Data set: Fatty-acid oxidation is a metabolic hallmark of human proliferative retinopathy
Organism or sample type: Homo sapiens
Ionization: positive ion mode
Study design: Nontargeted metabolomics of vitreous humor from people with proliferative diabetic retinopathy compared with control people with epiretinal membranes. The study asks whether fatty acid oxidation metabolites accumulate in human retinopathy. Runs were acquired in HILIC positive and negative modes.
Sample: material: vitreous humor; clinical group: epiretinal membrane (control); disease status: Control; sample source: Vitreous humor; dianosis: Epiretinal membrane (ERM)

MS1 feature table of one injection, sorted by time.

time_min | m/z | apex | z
2.06 | 267.159 | 9.3e5 | 1
2.06 | 172.170 | 9.0e5 | -
2.06 | 172.133 | 8.6e5 | -
2.06 | 209.117 | 7.8e5 | -
2.06 | 195.102 | 7.4e5 | -
2.06 | 223.133 | 7.4e5 | -
2.06 | 254.212 | 7.1e5 | -
2.06 | 135.117 | 7.0e5 | -
2.06 | 283.154 | 6.9e5 | -
2.06 | 213.112 | 6.9e5 | -
2.06 | 298.274 | 6.8e5 | -
2.06 | 197.117 | 6.8e5 | -
2.06 | 131.070 | 6.8e5 | -
2.06 | 151.075 | 6.7e5 | -
2.06 | 251.164 | 6.6e5 | -
2.06 | 99.080 | 6.6e5 | -
2.06 | 147.117 | 6.5e5 | -
2.06 | 362.117 | 6.5e5 | -
2.06 | 133.101 | 6.4e5 | -
2.06 | 372.347 | 6.4e5 | -
2.06 | 207.138 | 6.3e5 | -
2.06 | 347.243 | 6.2e5 | -
2.06 | 253.143 | 6.2e5 | -
2.06 | 165.102 | 6.1e5 | -
2.06 | 235.169 | 6.1e5 | -
2.06 | 185.117 | 6.1e5 | -
2.06 | 185.081 | 6.0e5 | -
2.06 | 177.127 | 6.0e5 | -
2.06 | 269.138 | 6.0e5 | -
2.06 | 149.096 | 5.9e5 | -
2.06 | 251.128 | 5.8e5 | -
2.06 | 163.112 | 5.7e5 | -
2.06 | 81.070 | 5.6e5 | -
2.06 | 280.264 | 5.5e5 | -
2.06 | 155.070 | 5.4e5 | -
2.06 | 384.077 | 5.3e5 | -
2.06 | 156.040 | 5.3e5 | -
2.06 | 438.379 | 5.2e5 | -
2.06 | 235.190 | 5.1e5 | -
2.06 | 111.044 | 5.1e5 | -
2.06 | 205.122 | 5.0e5 | -
2.06 | 241.143 | 4.8e5 | -
2.06 | 265.144 | 4.8e5 | -
2.06 | 129.091 | 4.5e5 | -
2.06 | 257.138 | 4.4e5 | -
2.06 | 83.049 | 4.4e5 | -
2.06 | 237.149 | 4.4e5 | -
2.06 | 424.363 | 4.3e5 | -
2.06 | 167.070 | 4.2e5 | -
2.06 | 155.047 | 4.1e5 | -
2.06 | 255.178 | 4.0e5 | -
2.06 | 221.117 | 4.0e5 | -
2.06 | 245.139 | 4.0e5 | -
2.06 | 179.143 | 3.9e5 | -
2.06 | 243.123 | 3.8e5 | -
2.06 | 149.133 | 3.8e5 | -
2.06 | 221.154 | 3.7e5 | -
2.06 | 235.133 | 3.7e5 | -
2.06 | 161.132 | 3.7e5 | -
2.06 | 144.138 | 3.6e5 | -
2.06 | 249.149 | 3.5e5 | -
2.06 | 329.232 | 3.5e5 | -
2.06 | 183.138 | 3.5e5 | -
2.06 | 350.217 | 3.4e5 | -
2.06 | 323.185 | 3.4e5 | -
2.06 | 415.317 | 3.4e5 | -
2.06 | 93.070 | 3.4e5 | -
2.06 | 201.112 | 3.3e5 | -
2.06 | 297.170 | 3.2e5 | -
2.06 | 175.112 | 3.2e5 | -
2.06 | 187.097 | 3.2e5 | -
2.06 | 191.107 | 3.2e5 | -
2.06 | 233.154 | 3.1e5 | -
2.06 | 215.128 | 3.1e5 | -
2.06 | 159.117 | 3.0e5 | -
2.06 | 301.165 | 3.0e5 | -
2.06 | 227.091 | 3.0e5 | -
2.06 | 173.081 | 3.0e5 | -
2.06 | 217.159 | 3.0e5 | -
2.06 | 85.065 | 3.0e5 | -
2.06 | 285.170 | 3.0e5 | -
2.06 | 95.049 | 2.9e5 | -
2.06 | 203.180 | 2.8e5 | -
2.06 | 157.122 | 2.8e5 | -
2.06 | 295.154 | 2.7e5 | -
2.06 | 327.181 | 2.6e5 | -
2.06 | 83.086 | 2.6e5 | -
2.06 | 219.138 | 2.5e5 | -
2.06 | 295.191 | 2.5e5 | -
2.06 | 293.175 | 2.5e5 | -
2.06 | 309.170 | 2.5e5 | -
2.06 | 339.180 | 2.5e5 | -
2.06 | 207.102 | 2.5e5 | -
2.06 | 320.170 | 2.4e5 | -
2.06 | 113.096 | 2.4e5 | -
2.06 | 309.206 | 2.4e5 | -
2.06 | 364.197 | 2.4e5 | -
2.06 | 285.134 | 2.3e5 | -
2.06 | 265.180 | 2.3e5 | -
2.06 | 263.164 | 2.3e5 | -
2.06 | 296.259 | 2.3e5 | -
2.06 | 431.207 | 2.3e5 | -
2.06 | 267.123 | 2.2e5 | -
2.06 | 353.196 | 2.2e5 | -
2.06 | 325.165 | 2.1e5 | -
2.06 | 272.222 | 2.1e5 | -
2.06 | 170.154 | 2.1e5 | -
2.06 | 304.212 | 2.1e5 | -
2.06 | 291.195 | 2.0e5 | -
2.06 | 307.191 | 2.0e5 | -
2.06 | 241.107 | 2.0e5 | -
2.06 | 203.143 | 2.0e5 | -
2.06 | 369.264 | 1.9e5 | -
2.06 | 197.081 | 1.8e5 | -
2.06 | 231.138 | 1.8e5 | -
2.06 | 326.305 | 1.8e5 | -
2.06 | 179.064 | 1.8e5 | -
2.06 | 166.086 | 1.8e5 | -
2.06 | 363.216 | 1.7e5 | -
2.06 | 311.149 | 1.7e5 | -
2.06 | 299.186 | 1.7e5 | -
2.06 | 277.180 | 1.6e5 | -
2.06 | 350.305 | 1.6e5 | -
2.06 | 173.117 | 1.6e5 | -
2.06 | 231.123 | 1.6e5 | -
2.06 | 267.141 | 1.6e5 | -
2.06 | 355.212 | 1.6e5 | -
2.06 | 203.091 | 1.6e5 | -
2.06 | 221.190 | 1.6e5 | -
2.06 | 259.118 | 1.6e5 | -
2.06 | 131.086 | 1.5e5 | -
2.06 | 71.049 | 1.5e5 | -
2.06 | 367.212 | 1.5e5 | -
2.06 | 259.154 | 1.5e5 | -
2.06 | 337.201 | 1.5e5 | -
2.06 | 264.144 | 1.4e5 | -
2.06 | 277.144 | 1.4e5 | -
2.06 | 247.169 | 1.4e5 | -
2.06 | 311.222 | 1.4e5 | -
2.06 | 335.222 | 1.3e5 | -
2.06 | 282.170 | 1.3e5 | -
2.06 | 217.122 | 1.3e5 | -
2.06 | 327.217 | 1.3e5 | -
2.06 | 308.170 | 1.3e5 | -
2.06 | 233.117 | 1.2e5 | -
2.06 | 397.222 | 1.1e5 | -
2.06 | 307.154 | 1.1e5 | -
2.06 | 198.149 | 9.1e5 | -
2.06 | 163.133 | 8.6e5 | -
2.06 | 233.190 | 8.4e5 | -
2.06 | 570.458 | 8.2e5 | 1
2.06 | 540.447 | 8.0e5 | 1
2.06 | 200.164 | 7.1e5 | -
2.06 | 512.416 | 6.4e5 | -
2.06 | 584.474 | 6.4e5 | 1
2.06 | 110.060 | 6.2e5 | -
2.06 | 468.390 | 6.2e5 | -
2.06 | 151.112 | 6.1e5 | -
2.06 | 291.181 | 5.8e5 | -
2.06 | 192.050 | 5.8e5 | -
2.06 | 273.170 | 5.3e5 | -
2.06 | 218.154 | 5.2e5 | -
2.06 | 496.421 | 4.9e5 | -
2.06 | 129.055 | 4.7e5 | -
2.06 | 199.096 | 4.5e5 | -
2.06 | 165.127 | 4.3e5 | -
2.06 | 230.175 | 4.1e5 | -
2.06 | 137.060 | 4.0e5 | -
2.06 | 107.070 | 3.9e5 | -
2.06 | 319.212 | 3.8e5 | -
2.06 | 628.500 | 3.7e5 | -
2.06 | 301.089 | 3.5e5 | -
2.06 | 161.096 | 3.5e5 | -
2.06 | 227.164 | 3.5e5 | -
2.06 | 556.442 | 3.4e5 | -
2.06 | 177.091 | 3.2e5 | -
2.06 | 222.053 | 3.1e5 | -
2.06 | 143.070 | 3.1e5 | -
2.06 | 76.039 | 3.1e5 | -
2.06 | 210.185 | 2.9e5 | -
2.06 | 151.148 | 2.9e5 | -
2.06 | 316.158 | 2.9e5 | -
2.06 | 242.175 | 2.9e5 | -
2.06 | 197.154 | 2.8e5 | -
2.06 | 142.123 | 2.8e5 | -
2.06 | 272.259 | 2.7e5 | -
2.06 | 189.127 | 2.6e5 | -
2.06 | 227.212 | 2.5e5 | -
2.06 | 240.196 | 2.5e5 | -
2.06 | 258.207 | 2.3e5 | -
2.06 | 356.352 | 2.3e5 | -
2.06 | 655.316 | 2.3e5 | -
2.06 | 293.211 | 2.2e5 | -
2.06 | 196.170 | 2.2e5 | -
2.06 | 353.215 | 2.0e5 | -
2.06 | 105.070 | 2.0e5 | -
2.06 | 184.170 | 1.9e5 | -
2.06 | 216.159 | 1.9e5 | -
2.06 | 85.028 | 1.8e5 | -
2.06 | 186.149 | 1.6e5 | -
2.06 | 243.159 | 1.1e5 | -
2.07 | 230.085 | 5.0e5 | -
2.07 | 614.484 | 4.7e5 | 1
2.07 | 239.149 | 4.1e5 | -
2.07 | 184.133 | 2.5e5 | -
2.07 | 116.107 | 1.3e5 | -
2.07 | 133.086 | 1.2e5 | -
2.08 | 550.629 | 3.0e5 | -
2.08 | 283.175 | 2.7e5 | -
2.08 | 72.081 | 2.2e5 | -
2.08 | 130.050 | 1.8e5 | -
2.08 | 600.468 | 1.7e5 | -
2.08 | 156.984 | 1.5e5 | -
2.08 | 165.076 | 1.4e5 | -
2.08 | 141.041 | 9.4e4 | -
2.09 | 207.159 | 4.5e5 | -
2.09 | 210.061 | 3.8e5 | -
2.09 | 327.201 | 9.7e4 | -
2.09 | 702.536 | 9.7e4 | -
2.10 | 73.065 | 4.6e5 | -
2.10 | 230.140 | 4.4e5 | 1
2.10 | 262.180 | 3.0e5 | 1
2.10 | 131.107 | 1.6e5 | -
2.10 | 231.072 | 1.4e5 | -
2.10 | 82.945 | 1.2e5 | -
2.10 | 344.228 | 1.1e5 | -
2.10 | 235.119 | 9.0e4 | -
2.10 | 244.911 | 8.7e4 | -
2.10 | 522.598 | 8.2e4 | -
2.10 | 167.013 | 7.9e4 | -
2.10 | 165.114 | 7.4e4 | -
2.10 | 355.709 | 7.0e4 | -
2.10 | 271.167 | 6.5e4 | -
2.11 | 80.948 | 3.8e5 | -
2.11 | 130.159 | 2.6e5 | -
2.11 | 214.085 | 1.6e5 | -
2.11 | 139.050 | 1.6e5 | -
2.11 | 150.027 | 7.0e4 | -
2.11 | 357.706 | 6.1e4 | -
2.11 | 231.878 | 5.9e4 | -
2.11 | 207.124 | 5.7e4 | -
2.11 | 142.996 | 5.1e4 | -
2.11 | 240.152 | 5.0e4 | -
2.11 | 199.054 | 4.7e4 | -
2.12 | 127.075 | 2.0e5 | -
2.12 | 188.067 | 1.8e5 | -
2.12 | 214.085 | 1.1e5 | -
2.12 | 332.331 | 9.3e4 | -
2.12 | 298.347 | 5.9e4 | -
2.12 | 251.863 | 5.3e4 | -
2.12 | 295.118 | 4.9e4 | -
2.13 | 104.107 | 1.9e5 | -
2.13 | 300.202 | 1.6e5 | -
2.13 | 246.908 | 9.4e4 | -
2.13 | 214.097 | 5.6e4 | -
2.13 | 164.084 | 8.8e4 | -
2.13 | 227.884 | 8.5e4 | -
2.14 | 338.050 | 3.3e5 | -
2.14 | 340.047 | 2.5e5 | -
2.14 | 336.053 | 1.7e5 | -
2.14 | 446.054 | 1.7e5 | -
2.14 | 444.057 | 1.4e5 | -
2.14 | 177.044 | 1.4e5 | -
2.14 | 179.041 | 1.4e5 | -
2.14 | 342.044 | 1.1e5 | -
2.14 | 461.273 | 1.0e5 | -
2.14 | 448.051 | 9.4e4 | -
2.14 | 285.047 | 8.1e4 | -
2.14 | 391.054 | 7.8e4 | -
2.14 | 393.051 | 6.2e4 | -
2.14 | 442.060 | 6.0e4 | -
2.14 | 124.095 | 5.9e4 | -
2.14 | 713.067 | 5.8e4 | -
2.14 | 287.044 | 5.3e4 | -
2.14 | 715.064 | 5.1e4 | -
2.14 | 248.905 | 5.0e4 | -
2.14 | 283.050 | 4.6e4 | -
2.15 | 75.100 | 5.6e4 | -
2.16 | 162.112 | 5.5e4 | -
2.16 | 213.076 | 5.1e4 | -
2.19 | 123.092 | 7.9e5 | -
2.19 | 307.097 | 2.0e5 | 1
2.19 | 399.123 | 5.3e4 | -
2.19 | 269.976 | 5.1e4 | -
2.19 | 347.954 | 1.1e5 | -
2.19 | 294.906 | 4.8e4 | -
2.24 | 217.107 | 8.0e5 | -
2.26 | 214.085 | 6.8e4 | -
2.27 | 437.194 | 6.2e4 | -
2.28 | 369.352 | 2.6e5 | -
2.32 | 663.454 | 5.6e4 | -
2.33 | 139.075 | 1.3e5 | -
2.34 | 123.080 | 3.8e5 | -
2.34 | 264.144 | 2.6e5 | 1
2.34 | 247.118 | 1.2e5 | -
2.34 | 292.139 | 8.7e4 | -
2.34 | 370.355 | 7.7e4 | -
2.34 | 145.086 | 6.9e4 | -
2.38 | 214.095 | 8.1e4 | -
2.39 | 81.045 | 6.9e5 | -
2.39 | 99.055 | 2.6e5 | -
2.39 | 85.040 | 2.1e5 | -
2.39 | 76.039 | 2.1e5 | -
2.39 | 453.168 | 1.4e5 | -
2.39 | 168.077 | 9.3e4 | -
2.39 | 112.018 | 8.6e4 | -
2.39 | 70.065 | 5.7e4 | -
2.39 | 137.082 | 4.9e4 | -
2.40 | 85.076 | 9.7e5 | -
2.40 | 74.060 | 6.5e5 | -
2.40 | 110.071 | 4.5e5 | -
2.40 | 113.071 | 4.4e5 | -
2.40 | 122.071 | 2.3e5 | -
2.40 | 140.082 | 2.3e5 | -
2.40 | 111.020 | 2.2e5 | -
2.40 | 163.098 | 2.2e5 | -
2.40 | 125.084 | 2.0e5 | -
2.40 | 126.066 | 1.7e5 | -
2.40 | 101.071 | 1.4e5 | -
2.40 | 151.098 | 1.3e5 | -
2.40 | 112.087 | 1.3e5 | -
2.40 | 97.076 | 1.2e5 | -
2.40 | 126.103 | 1.1e5 | -
2.40 | 146.048 | 1.1e5 | -
2.40 | 136.087 | 1.0e5 | -
2.40 | 101.035 | 9.9e4 | -
2.40 | 149.082 | 9.8e4 | -
2.40 | 172.115 | 8.6e4 | -
2.40 | 72.044 | 7.5e4 | -
2.40 | 165.114 | 7.4e4 | -
2.40 | 111.092 | 6.6e4 | -
2.40 | 119.037 | 6.4e4 | -
2.40 | 138.103 | 6.2e4 | -
2.40 | 120.056 | 6.2e4 | -
2.40 | 112.896 | 5.9e4 | -
2.40 | 190.109 | 5.7e4 | -
2.40 | 98.071 | 5.5e4 | -
2.40 | 153.114 | 5.3e4 | -
2.40 | 142.098 | 5.1e4 | -
2.40 | 154.098 | 4.6e4 | -
2.40 | 94.065 | 1.2e5 | -
2.40 | 71.060 | 8.8e4 | -
2.40 | 116.053 | 5.7e4 | -
2.40 | 134.060 | 4.6e4 | -
2.41 | 99.512 | 5.3e4 | -
2.42 | 338.342 | 7.4e5 | 1
2.42 | 531.408 | 9.4e4 | -
2.42 | 206.167 | 5.8e4 | -
2.43 | 200.201 | 2.3e5 | -
2.43 | 245.138 | 7.0e4 | -
2.43 | 394.353 | 7.0e4 | -
2.43 | 377.326 | 4.7e4 | -
2.44 | 217.107 | 7.5e5 | -
2.44 | 475.297 | 5.4e5 | 1
2.44 | 172.170 | 4.4e5 | -
2.44 | 183.078 | 3.8e5 | -
2.44 | 336.326 | 3.5e5 | 1
2.44 | 139.075 | 2.4e5 | -
2.44 | 352.321 | 2.2e5 | -
2.44 | 151.112 | 2.1e5 | -
2.44 | 125.096 | 1.8e5 | -
2.44 | 149.133 | 1.6e5 | -
2.44 | 272.222 | 1.6e5 | -
2.44 | 268.227 | 1.5e5 | -
2.44 | 280.264 | 1.4e5 | -
2.44 | 83.085 | 1.4e5 | -
2.44 | 298.274 | 1.3e5 | -
2.44 | 171.102 | 1.3e5 | -
2.44 | 185.031 | 1.3e5 | -
2.44 | 239.200 | 1.3e5 | -
2.44 | 266.152 | 1.2e5 | -
2.44 | 155.047 | 1.2e5 | -
2.44 | 241.143 | 9.6e4 | -
2.44 | 452.395 | 9.2e4 | -
2.44 | 363.311 | 8.6e4 | -
2.44 | 380.337 | 7.6e4 | -
2.44 | 221.190 | 7.4e4 | -
2.44 | 296.259 | 7.3e4 | -
2.44 | 231.123 | 6.9e4 | -
2.44 | 269.175 | 6.4e4 | -
2.44 | 200.184 | 5.7e4 | -
2.44 | 350.305 | 5.6e4 | -
2.44 | 173.132 | 5.4e4 | -
2.44 | 245.102 | 5.2e4 | -
2.44 | 189.127 | 4.9e4 | -
2.44 | 232.191 | 4.8e4 | -
2.44 | 313.165 | 4.7e4 | -
2.44 | 219.138 | 4.6e4 | -
2.45 | 123.080 | 8.9e5 | -
2.45 | 109.101 | 6.9e5 | 1
2.45 | 372.347 | 5.3e5 | 1
2.45 | 95.086 | 4.7e5 | -
2.45 | 254.211 | 4.3e5 | -
2.45 | 115.075 | 4.0e5 | -
2.45 | 233.190 | 4.0e5 | -
2.45 | 242.211 | 3.6e5 | -
2.45 | 137.096 | 3.3e5 | -
2.45 | 354.337 | 3.2e5 | 1
2.45 | 229.180 | 3.0e5 | -
2.45 | 273.254 | 3.0e5 | -
